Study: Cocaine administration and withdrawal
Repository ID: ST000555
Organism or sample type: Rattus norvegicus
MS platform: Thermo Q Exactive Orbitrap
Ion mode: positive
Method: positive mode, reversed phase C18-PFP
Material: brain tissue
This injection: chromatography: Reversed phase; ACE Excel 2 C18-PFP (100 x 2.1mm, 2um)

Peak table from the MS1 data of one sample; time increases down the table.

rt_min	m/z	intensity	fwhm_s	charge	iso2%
0.62	342.8	2.0e5	2	-	-
0.62	358.8	1.7e5	2	-	-
0.62	326.8	1.7e5	2	-	-
0.62	562.6	1.6e5	2	-	-
0.62	426.7	1.5e5	2	-	-
0.62	410.8	1.5e5	3	-	-
0.62	478.7	1.4e5	3	1	28
0.62	243.0	1.4e5	3	-	-
0.63	168.9	7.4e5	3	-	-
0.63	191.0	5.9e5	3	-	-
0.63	107.1	5.7e5	3	-	-
0.63	274.9	2.8e5	2	-	-
0.63	494.7	1.9e5	2	-	-
0.63	290.9	1.7e5	2	-	-
0.63	510.7	1.4e5	3	-	-
0.63	646.7	1.3e5	2	-	-
0.63	578.7	1.3e5	2	1	-
0.63	546.6	1.3e5	3	1	-
0.64	213.1	4.4e5	2	1	-
0.64	194.2	2.3e5	3	-	-
0.64	197.2	2.1e5	2	-	-
0.64	296.9	2.0e5	2	-	-
0.64	280.9	1.4e5	2	-	-
0.64	175.2	8.0e6	1	1	-
0.64	180.1	2.0e5	1	-	-
0.64	123.8	1.9e5	1	-	-
0.64	246.3	1.4e5	1	-	-
0.65	104.2	2.4e6	2	1	-
0.65	156.1	1.5e6	2	1	-
0.65	222.1	9.0e5	1	1	11
0.65	170.2	7.4e5	1	1	-
0.65	206.1	4.1e5	1	-	-
0.65	164.1	2.4e5	1	-	-
0.65	367.2	1.4e6	1	1	3
0.65	106.2	1.1e6	1	-	-
0.65	133.2	6.8e5	1	-	-
0.65	142.1	5.3e5	1	1	-
0.65	324.9	3.2e5	1	-	-
0.65	126.2	2.8e5	2	-	-
0.66	184.1	1.1e7	2	1	1
0.66	90.1	8.8e6	2	-	-
0.66	147.2	6.6e6	2	-	-
0.66	216.1	6.8e5	2	1	-
0.66	329.9	4.3e5	1	1	-
0.66	441.2	3.2e5	1	-	-
0.66	398.9	3.2e5	1	-	-
0.66	189.3	2.1e5	4	-	-
0.66	134.2	1.8e5	2	-	-
0.67	162.2	8.8e6	2	1	-
0.67	120.2	1.3e6	2	-	-
0.67	132.2	5.4e5	2	-	-
0.67	265.1	2.3e5	2	-	-
0.67	277.1	1.6e5	2	-	-
0.68	258.2	6.2e6	2	1	-
0.68	307.0	1.3e5	2	-	-
0.68	148.1	7.4e6	2	1	2
0.68	198.1	1.0e6	2	1	3
0.68	335.0	4.4e5	5	-	-
0.68	327.7	3.2e5	2	-	-
0.68	207.8	2.3e5	1	1	-
0.68	202.0	1.8e5	3	-	-
0.70	166.1	3.8e6	2	1	5
0.70	121.2	8.2e5	2	1	-
0.70	169.2	5.4e5	2	-	-
0.70	170.1	4.5e5	4	1	-
0.70	119.1	2.7e5	2	-	-
0.70	248.1	2.1e5	2	1	-
0.70	349.9	2.0e5	2	1	22
0.70	357.0	1.8e5	3	1	27
0.70	118.2	1.7e5	3	-	-
0.70	241.1	1.3e5	2	1	-
0.70	205.2	2.9e5	3	-	-
0.70	465.7	1.6e5	2	1	-
0.70	194.9	1.4e5	4	-	-
0.70	472.7	1.3e5	2	1	24
0.70	309.2	1.3e5	3	-	-
0.71	286.0	9.0e5	2	1	-
0.71	278.9	8.1e5	2	1	3
0.71	285.3	4.0e5	2	-	-
0.71	304.2	1.9e5	2	1	-
0.71	260.1	1.9e5	4	-	-
0.71	214.1	1.3e5	2	-	-
0.72	222.0	1.4e6	4	1	2
0.72	146.2	4.6e5	2	-	-
0.72	152.8	3.7e5	2	-	-
0.72	294.9	2.3e5	2	1	-
0.72	197.0	2.0e5	3	-	-
0.72	99.1	4.5e5	2	-	-
0.72	131.0	3.2e5	2	-	-
0.72	310.2	1.8e5	2	1	-
0.73	191.0	1.6e6	2	1	2
0.73	104.2	1.6e6	2	1	-
0.73	440.8	7.6e5	2	1	-
0.73	124.3	2.8e5	4	-	-
0.73	782.7	2.7e5	2	1	8
0.73	151.0	2.6e5	6	-	-
0.73	173.1	1.7e5	5	-	-
0.73	538.7	1.7e5	2	1	-
0.73	175.2	1.4e5	2	-	-
0.73	196.1	1.4e5	2	-	-
